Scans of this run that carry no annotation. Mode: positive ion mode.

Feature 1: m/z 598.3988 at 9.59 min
223.083   13
311.297   22
312.332   14
358.067   14
596.601   21
598.397   999

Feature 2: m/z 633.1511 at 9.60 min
223.068   55
225.060   44
268.996   26
299.059   42
355.069   57
356.068   46
357.067   103
359.066   29
371.101   39
633.150   999

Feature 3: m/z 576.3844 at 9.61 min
71.086   12
95.087   16
123.040   10
133.087   13
144.077   11
239.236   12
573.423   15
576.385   999

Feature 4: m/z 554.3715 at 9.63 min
97.104   10
121.061   12
184.890   15
550.624   22
551.331   25
551.631   204
552.331   17
552.633   43
554.372   999

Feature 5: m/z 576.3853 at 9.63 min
123.116   39
135.118   49
184.890   68
247.240   45
576.386   999

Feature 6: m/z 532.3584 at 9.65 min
89.060   37
121.101   20
133.086   20
177.117   15
195.096   18
339.291   29
529.425   27
532.358   999

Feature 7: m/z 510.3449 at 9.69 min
81.069   33
228.233   56
229.144   62
256.264   643
257.267   77
283.263   576
284.269   53
339.293   51
510.345   999

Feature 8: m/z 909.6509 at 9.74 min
146.980   57
184.070   56
193.086   55
195.005   54
305.980   153
909.652   999

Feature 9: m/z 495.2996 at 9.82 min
104.107   27
184.072   120
184.893   22
478.325   12
495.301   999

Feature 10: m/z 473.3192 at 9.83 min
249.066   276
250.072   34
284.814   30
305.131   599
306.134   119
361.192   999
362.197   191
363.193   42
417.254   179
418.257   34

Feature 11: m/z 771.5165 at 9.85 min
176.992   62
184.073   470
195.002   999
196.005   63
284.814   60
577.520   162
578.522   78
600.506   34
603.533   48
771.515   237

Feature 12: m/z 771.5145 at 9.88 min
184.074   411
195.003   999
196.006   37
284.814   33
577.514   123
578.523   85
599.500   74
603.539   57
771.517   221

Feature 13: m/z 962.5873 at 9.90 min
339.285   16
347.095   12
681.345   101
682.349   27
683.365   79
684.360   36
793.493   13
799.538   25
903.739   18
962.590   999

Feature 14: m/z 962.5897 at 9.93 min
184.077   63
339.286   68
681.352   112
683.358   110
684.376   118
764.581   63
793.488   96
903.750   104
962.590   999

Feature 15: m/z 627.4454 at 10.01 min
190.901   45
284.816   41
479.995   34
540.995   34
542.010   86
543.007   65
623.033   46
624.034   870
625.034   197
627.443   999

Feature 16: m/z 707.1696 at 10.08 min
223.062   31
225.057   18
287.009   19
299.062   21
301.057   27
355.071   38
356.072   45
357.069   72
361.029   18
707.169   999

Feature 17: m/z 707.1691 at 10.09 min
184.074   34
299.065   30
301.063   26
343.015   24
355.074   37
356.070   34
357.066   64
361.029   22
429.088   22
707.169   999

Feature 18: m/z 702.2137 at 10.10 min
184.074   249
223.064   427
285.009   308
299.061   553
341.018   320
355.071   999
356.072   411
357.069   308
359.029   455
429.087   217

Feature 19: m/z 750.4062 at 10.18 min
184.073   46
265.251   35
339.289   33
577.519   345
578.520   185
709.380   999
710.383   527
711.381   540
712.388   182
713.388   63

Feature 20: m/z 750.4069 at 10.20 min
239.239   39
313.275   76
335.261   37
577.519   320
578.526   100
579.528   36
709.381   999
710.383   509
711.377   591
712.386   199

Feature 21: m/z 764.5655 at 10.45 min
184.074   109
185.076   20
284.815   14
341.308   9
384.737   8
482.311   16
577.512   8
627.529   18
761.595   13
764.564   999

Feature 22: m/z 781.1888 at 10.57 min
184.074   203
223.064   82
299.061   129
300.063   60
301.060   67
355.071   155
356.070   89
357.068   125
360.031   54
781.187   999

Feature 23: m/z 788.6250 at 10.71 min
184.074   999
185.075   101
190.902   73
298.274   54
608.558   306
609.566   55
626.574   125
627.575   60
785.505   52
786.603   81

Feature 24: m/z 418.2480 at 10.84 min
122.074   39
123.080   34
150.067   205
151.075   999
152.081   171
164.083   46
177.091   80
191.106   242
192.112   33
416.365   350

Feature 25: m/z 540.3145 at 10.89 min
235.006   221
236.984   250
250.998   299
256.262   225
264.979   232
282.278   999
299.305   199
463.265   249
481.276   181
513.269   331

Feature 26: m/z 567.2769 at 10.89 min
281.293   85
282.280   345
283.283   76
284.304   71
299.306   97
310.313   414
327.331   68
438.346   999
439.349   276
564.609   75

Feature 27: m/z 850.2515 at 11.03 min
223.065   215
281.049   137
285.009   152
299.064   224
355.070   999
356.070   321
357.068   172
359.030   216
371.103   370
429.087   176

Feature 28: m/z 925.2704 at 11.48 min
223.064   189
281.052   150
299.064   307
341.020   168
355.069   999
356.072   360
357.069   173
359.028   331
371.101   493
429.088   322

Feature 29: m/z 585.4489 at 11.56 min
529.381   92
530.400   29
558.015   50
582.290   34
585.448   999

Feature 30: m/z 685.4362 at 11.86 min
685.436   999

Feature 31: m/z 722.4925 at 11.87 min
495.267   97
551.329   110
552.332   32
607.391   94
608.394   43
663.454   69
664.456   36
685.436   999
686.440   281

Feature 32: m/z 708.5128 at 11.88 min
439.206   175
495.265   837
496.271   253
551.331   999
552.331   345
607.393   948
608.400   408
663.452   809
664.455   418
665.456   139

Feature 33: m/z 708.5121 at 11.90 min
439.203   176
495.267   977
496.269   321
551.329   999
552.333   347
607.392   842
608.396   416
609.402   79
663.452   678
664.454   387

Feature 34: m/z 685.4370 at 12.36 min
683.528   39
685.435   999

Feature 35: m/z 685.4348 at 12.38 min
685.325   46
685.435   999

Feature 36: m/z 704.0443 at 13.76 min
602.022   52
622.046   76
644.010   999
645.016   181

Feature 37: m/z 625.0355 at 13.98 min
477.990   39
540.007   111
558.016   34
622.029   999
623.032   177

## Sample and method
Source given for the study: food metagenome
Instrument: maXis
Preparation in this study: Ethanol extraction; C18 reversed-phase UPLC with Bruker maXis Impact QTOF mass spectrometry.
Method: C18 RP-UPLC, Bruker maXis Impact QTOF
Extract: ethanol
Material: food
Study: ONR - Human Diet - QTOF
